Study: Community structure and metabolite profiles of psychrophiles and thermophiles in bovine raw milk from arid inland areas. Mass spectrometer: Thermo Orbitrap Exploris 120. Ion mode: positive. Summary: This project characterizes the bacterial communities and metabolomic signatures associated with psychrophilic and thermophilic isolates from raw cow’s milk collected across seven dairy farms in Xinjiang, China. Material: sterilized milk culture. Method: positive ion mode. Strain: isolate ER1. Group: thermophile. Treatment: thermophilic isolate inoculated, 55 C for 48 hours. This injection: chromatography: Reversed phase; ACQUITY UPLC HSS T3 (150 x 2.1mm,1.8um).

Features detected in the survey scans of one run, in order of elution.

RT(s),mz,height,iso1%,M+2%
1,182.9958,6.4e4,-,-
1,206.4529,5.0e4,-,-
1,115.9679,4.2e4,-,-
1,316.7970,3.6e4,-,-
2,110.0161,6.4e4,-,-
2,283.4212,3.7e4,-,-
2,179.4934,4.4e4,-,-
3,101.0116,8.2e4,-,-
3,288.2898,4.0e4,-,-
4,118.0863,4.9e5,-,-
5,100.5120,4.5e4,-,-
5,102.0130,5.6e4,-,-
6,112.5198,1.5e5,-,-
6,162.0021,3.5e4,-,-
6,217.9491,3.4e4,-,-
7,100.9568,4.5e4,-,-
7,191.0013,4.5e4,-,-
7,247.4679,4.5e4,-,-
7,271.2269,3.7e4,-,-
7,118.0862,5.5e5,-,-
7,125.9641,1.8e5,-,-
7,296.8624,4.1e4,-,-
7,153.9592,7.0e4,-,-
7,154.4747,6.9e4,-,-
8,299.8895,9.1e4,-,-
8,250.9551,4.5e4,-,-
8,219.9465,4.1e4,-,-
8,232.9445,4.0e4,-,-
8,144.9885,3.5e4,-,-
8,140.9957,4.9e5,-,-
8,161.9696,4.8e5,-,-
8,249.9133,1.8e5,-,-
8,113.5182,5.2e4,-,-
8,167.9864,4.7e4,-,-
8,250.9135,4.3e4,-,-
8,100.5142,3.9e4,-,-
8,184.0016,7.4e4,-,-
8,278.4102,5.5e4,-,-
8,292.9264,5.4e4,-,-
8,250.4576,4.1e4,-,-
8,307.8909,3.9e4,-,-
8,871.5733,3.7e4,-,-
8,147.9520,3.6e4,-,-
9,101.5087,5.3e5,-,-
9,165.9908,8.0e4,-,-
9,295.9187,5.2e4,-,-
9,266.9026,4.8e4,-,-
9,389.8145,3.9e4,-,-
9,100.5135,3.4e4,-,-
9,125.9641,1.7e5,-,-
9,270.8866,1.1e5,-,-
9,120.5255,9.5e4,-,-
9,254.9154,7.4e4,-,-
9,101.0117,2.6e5,-,-
9,163.9650,1.9e5,-,-
9,116.9675,4.7e4,-,-
9,177.9718,4.4e4,-,-
9,120.0295,3.6e4,-,-
9,175.9418,3.4e4,-,-
9,306.8920,4.4e5,-,-
9,133.9746,2.1e5,-,-
9,119.9571,1.2e5,-,-
9,158.9523,1.1e5,-,-
9,117.9797,9.4e4,-,-
9,265.8862,6.5e4,-,-
9,303.8942,5.9e4,-,-
9,113.5183,5.1e4,-,-
9,109.5152,4.2e4,-,-
9,254.8922,3.9e4,-,-
10,280.8923,1.4e5,-,-
10,199.9999,3.8e4,-,-
10,449.8145,3.5e4,-,-
10,135.9700,1.1e5,-,-
10,131.5334,8.2e4,-,-
10,138.9907,5.8e4,-,-
10,121.9567,4.3e4,-,-
10,238.4306,4.3e4,-,-
10,428.7983,3.6e4,-,-
10,112.5199,2.5e5,-,-
10,146.9613,1.7e5,-,-
10,168.4721,5.9e4,-,-
10,258.4042,5.2e4,-,-
10,332.8867,4.1e4,-,-
10,200.9663,3.5e4,-,-
11,119.5278,1.9e5,-,-
11,101.0097,1.6e5,-,-
11,148.9584,1.0e5,-,-
11,118.9598,3.9e4,-,-
11,102.5085,1.8e5,-,-
11,286.9063,1.4e5,-,-
11,116.9719,1.4e5,-,-
11,317.8999,1.2e5,-,-
11,208.4198,6.0e4,-,-
11,197.9925,1.2e5,-,-
11,243.8840,1.2e5,-,-
11,108.5175,6.3e4,-,-
11,217.4250,6.0e4,-,-
11,471.7957,4.5e4,-,-
12,376.8222,5.1e4,-,-
12,127.9670,4.1e4,-,-
12,308.8875,1.6e5,-,-
12,283.3704,1.0e5,-,-
12,273.8933,9.3e4,-,-
12,277.8981,5.0e4,-,-
12,184.9904,3.8e4,-,-
12,148.9708,7.7e4,-,-
12,570.7126,6.9e4,-,-
12,291.3781,6.8e4,-,-
12,292.8769,5.0e4,-,-
12,264.3808,3.8e4,-,-
12,403.8092,3.5e4,-,-
12,246.3702,6.8e4,-,-
12,270.9098,6.1e4,-,-
12,132.5312,3.6e4,-,-
13,255.3756,1.7e5,-,-
13,136.4624,5.0e4,-,-
13,140.9755,4.7e4,-,-
13,119.9751,3.8e4,-,-
13,176.9530,4.0e4,-,-
13,297.9180,3.8e4,-,-
13,118.9673,6.3e4,-,-
13,250.3967,5.7e4,-,-
13,203.9716,5.3e4,-,-
13,260.8857,4.7e4,-,-
13,179.4933,4.1e4,-,-
14,284.9109,3.8e5,-,-
14,259.4019,1.5e5,-,-
14,494.8117,1.4e5,-,-
14,142.9665,1.0e5,-,-
14,107.9504,9.3e4,-,-
14,256.9161,7.2e4,-,-
14,280.8678,6.3e4,-,-
14,254.3779,5.7e4,-,-
14,325.3473,4.9e4,-,-
14,292.3758,2.0e5,-,-
14,370.8350,1.4e5,-,-
14,170.4694,8.1e4,-,-
14,378.8223,3.5e4,-,-
14,169.9774,3.8e5,-,-
14,128.9710,2.1e5,-,-
14,190.0035,1.9e5,-,-
14,188.9605,6.0e4,-,-
14,112.5171,6.0e4,-,-
14,287.9071,4.0e4,-,-
14,247.8935,3.9e4,-,-
14,272.8869,3.6e4,-,-
14,217.9984,2.9e5,-,-
14,227.9829,2.0e5,-,-
14,200.9912,1.1e5,-,-
14,280.9155,9.8e4,-,-
14,285.9103,8.2e4,-,-
14,321.8944,7.7e4,-,-
15,278.8970,3.6e5,-,-
15,261.8947,2.1e5,-,-
15,236.9387,1.7e5,-,-
15,217.0032,9.5e4,-,-
15,239.8890,8.9e4,-,-
15,271.9182,7.5e4,-,-
15,175.9766,6.4e4,-,-
15,208.9437,4.0e4,-,-
15,267.3845,3.9e4,-,-
15,109.5152,3.6e4,-,-
15,115.9670,3.6e4,-,-
15,187.9847,3.4e4,-,-
15,126.9554,4.2e4,-,-
15,158.9535,1.1e5,-,-
15,114.9670,9.4e4,-,-
16,275.8889,5.0e5,-,-
16,194.9824,1.2e5,-,-
16,245.8799,5.6e4,-,-
16,248.9018,5.3e4,-,-
16,124.9559,4.8e4,-,-
16,353.8330,7.0e4,-,-
16,240.8871,4.2e4,-,-
16,396.0866,3.9e4,-,-
16,101.0118,2.0e5,-,-
16,331.8850,5.2e4,-,-
16,258.4042,3.6e4,-,-
16,112.5198,1.5e5,-,-
16,174.9569,7.8e4,-,-
16,138.9909,7.1e4,-,-
16,150.4571,5.3e4,-,-
16,371.8361,4.1e4,-,-
17,101.5087,4.3e5,-,-
17,159.9617,2.9e5,-,-
17,266.8834,1.6e5,-,-
17,283.9107,1.3e5,-,-
17,160.9655,1.2e5,-,-
17,253.9077,1.4e5,-,-
17,189.0082,6.7e4,-,-
17,217.8600,3.9e4,-,-
17,871.5730,3.9e4,-,-
17,174.9766,2.0e5,-,-
17,257.8995,8.0e4,-,-
18,259.8945,5.0e5,-,-
18,259.8868,1.0e5,-,-
18,117.9346,2.8e5,-,-
18,149.9772,6.6e4,-,-
18,158.9701,1.3e5,19,-
18,512.8221,8.8e4,41,-
18,232.9801,4.6e4,-,-
18,178.9762,4.3e4,-,-
18,146.0811,3.6e4,-,-
18,256.8917,1.0e5,-,-
18,263.8903,7.0e4,-,-
18,252.8860,4.1e4,-,-
18,114.0549,4.0e4,-,-
19,145.9296,1.1e5,-,-
19,158.9520,9.3e4,-,-
19,135.9921,8.5e4,-,-
19,126.9719,3.5e5,-,-
20,169.9977,1.5e5,-,-
20,158.9532,1.1e5,-,-
20,181.9509,9.0e4,-,-
20,142.9589,6.1e4,-,-
20,112.9559,5.2e4,-,-
20,157.9695,4.7e4,-,-
20,283.8760,4.3e4,-,-
20,277.8983,4.2e4,-,-
20,200.0002,3.9e4,-,-
20,371.8361,3.7e4,-,-
20,159.9648,4.7e5,-,-
20,112.5198,1.2e5,-,-
20,286.8816,1.2e5,-,-
20,274.0922,4.1e4,-,-
20,190.9879,3.4e4,-,-
21,117.9345,2.6e5,-,-
21,399.8381,3.7e4,-,-
21,158.9527,1.1e5,-,-
21,114.9671,1.1e5,-,-
21,242.8839,9.5e4,-,-
21,224.4651,3.8e4,-,-
21,595.1566,3.5e4,-,-
21,204.9668,5.5e5,-,-
21,158.9691,1.2e5,-,-
21,235.8706,5.4e4,-,-
21,201.9765,3.6e4,-,-
22,163.9403,3.0e5,-,-
22,112.9762,1.4e5,-,-
22,254.9493,8.6e4,-,-
22,160.9597,6.4e4,-,-
22,153.9557,5.0e4,-,-
22,403.8090,3.4e4,-,-
22,135.9453,1.9e5,-,-
22,368.8401,4.0e4,-,-
22,188.9977,3.5e4,-,-
23,177.9754,9.3e4,-,-
23,260.8948,8.2e4,-,-
23,149.9772,6.1e4,-,-
23,131.9669,8.4e4,-,-
23,126.9720,3.2e5,-,-
23,429.7340,4.0e4,-,-
24,117.9346,2.6e5,-,-
24,293.8551,6.5e4,-,-
24,184.9609,2.9e5,-,-
24,101.0116,1.3e5,-,-
25,301.8884,1.1e5,-,-
25,426.7982,5.1e4,-,-
25,234.9590,3.6e4,-,-
25,408.7877,5.3e4,-,-
25,150.0267,4.1e4,-,-
25,238.9277,5.4e4,-,-
25,210.9328,4.0e4,-,-
25,104.1069,5.7e4,-,-
26,397.3829,3.6e4,-,-
26,112.5198,7.8e4,-,-
26,187.9561,4.2e4,-,-
26,295.8967,3.4e4,-,-
27,115.9748,5.9e4,-,-
27,263.8652,6.0e4,-,-
27,271.8731,5.0e4,-,-
27,193.9300,4.4e4,-,-
29,117.9595,3.4e5,-,-
29,142.9589,4.5e4,-,-
30,370.3550,4.1e4,-,-
31,101.0110,1.0e5,-,-
32,158.9528,8.7e4,-,-
32,112.5197,5.0e4,-,-
32,101.0117,1.1e5,-,-
32,158.9539,8.8e4,-,-
32,324.2170,3.7e4,-,-
33,334.1133,3.6e4,-,-
33,178.1227,5.6e4,-,-
34,594.1584,4.1e4,-,-
35,142.9622,7.9e4,-,-
35,139.9823,4.8e5,-,-
35,114.9671,7.8e4,-,-
35,138.9858,4.7e4,-,-
35,112.0181,5.0e5,-,-
35,141.9790,4.0e4,-,-
36,101.0117,8.4e4,-,-
36,131.9695,4.1e4,-,-
36,162.0020,4.3e4,-,-
36,130.0079,1.4e5,-,-
36,279.2318,7.3e4,-,-
37,112.5197,4.5e4,-,-
37,140.9821,4.2e4,-,-
37,161.4827,4.1e4,-,-
37,125.9642,1.0e5,-,-
37,170.4880,9.3e4,-,-
37,114.9642,8.9e4,-,-
37,181.9961,7.0e4,-,-
37,236.4600,3.6e4,-,-
37,100.0240,3.7e5,-,-
37,126.9720,3.6e5,-,-
37,142.9589,5.0e4,-,-
38,209.9339,1.6e5,-,-
38,255.9380,5.2e5,-,-
38,273.9420,1.9e5,-,-
38,296.9651,1.6e5,-,-
38,394.8481,1.3e5,-,-
38,229.9423,9.6e4,-,-
38,392.8150,9.4e4,-,-
38,417.8648,8.1e4,-,-
38,251.9296,6.3e4,-,-
38,249.9257,4.3e5,-,-
38,221.9308,2.3e5,-,-
38,300.9364,1.8e5,-,-
38,235.9521,1.6e5,-,-
38,263.9468,1.4e5,-,-
39,340.9164,2.5e5,-,-
39,401.9397,5.1e5,-,-
39,402.9368,4.5e5,-,-
39,269.0105,2.7e5,-,-
39,287.9595,2.5e5,-,-
39,120.0125,2.2e5,-,-
39,111.5191,2.1e5,-,-
39,304.9339,1.8e5,-,-
39,185.9834,5.5e5,-,-
39,309.9744,5.5e5,-,-
39,528.8644,5.3e5,55,66
39,418.9142,5.3e5,-,-
39,139.5272,5.2e5,-,-
39,299.9637,4.7e5,-,-
39,148.0274,4.6e5,-,-
39,413.8705,4.1e5,-,-
39,382.9284,4.0e5,-,-
39,512.8863,3.9e5,-,-
39,416.8814,3.4e5,-,-
39,288.9559,3.4e5,-,-
39,260.0101,3.3e5,-,-
39,385.8757,3.3e5,-,-
39,130.5218,3.2e5,-,-
39,337.9695,2.7e5,-,-
39,304.9691,2.7e5,-,-
39,162.9674,2.7e5,-,-
39,383.9288,2.5e5,-,-
39,484.8911,2.5e5,-,-
39,341.4224,2.4e5,-,-
39,256.9401,2.3e5,-,-
39,251.8987,2.2e5,-,-
39,513.8876,2.2e5,-,-
39,256.9820,2.2e5,-,-
39,268.9479,2.1e5,-,-
39,395.9600,2.1e5,-,-
39,387.8736,2.0e5,-,-
39,227.9840,1.9e5,-,-
39,559.8577,1.7e5,-,-
39,240.9531,1.7e5,-,-
39,119.5143,1.6e5,-,-
39,237.0208,1.4e5,-,-
39,222.1125,1.4e5,-,-
40,417.9182,5.0e5,-,-
40,348.9057,4.9e5,-,-
40,298.0085,4.5e5,-,-
40,143.0484,4.2e5,-,-
40,312.9206,3.8e5,-,-
40,282.0309,3.7e5,-,-
40,440.9336,3.4e5,-,-
40,132.4888,3.1e5,-,-
40,356.8941,2.9e5,-,-
40,415.8849,2.9e5,-,-
40,442.4051,2.8e5,-,-
40,270.9461,2.7e5,-,-
40,275.9497,2.7e5,-,-
40,283.0260,2.7e5,-,-
40,116.9619,2.6e5,-,-
40,428.8984,2.6e5,-,-
40,355.9800,2.6e5,-,-
40,384.9270,2.5e5,-,-
40,286.9232,2.5e5,-,-
40,152.0324,2.5e5,-,-
40,394.4194,2.2e5,-,-
40,106.4894,2.2e5,-,-
40,201.9740,2.2e5,-,-
40,415.9077,2.2e5,-,-
40,441.9066,2.1e5,-,-
40,486.8882,2.1e5,-,-
40,341.9285,1.6e5,-,-
40,262.0073,1.5e5,-,-
40,170.0415,1.2e5,-,-
40,245.9564,1.2e5,-,-
40,325.9520,5.3e5,-,-
40,431.3841,4.4e5,-,-
40,476.8661,4.2e5,-,-
40,401.8529,4.2e5,-,-
40,123.4835,4.1e5,-,-
40,427.9025,4.1e5,-,-
40,284.9254,4.0e5,-,-
40,292.9254,3.9e5,-,-
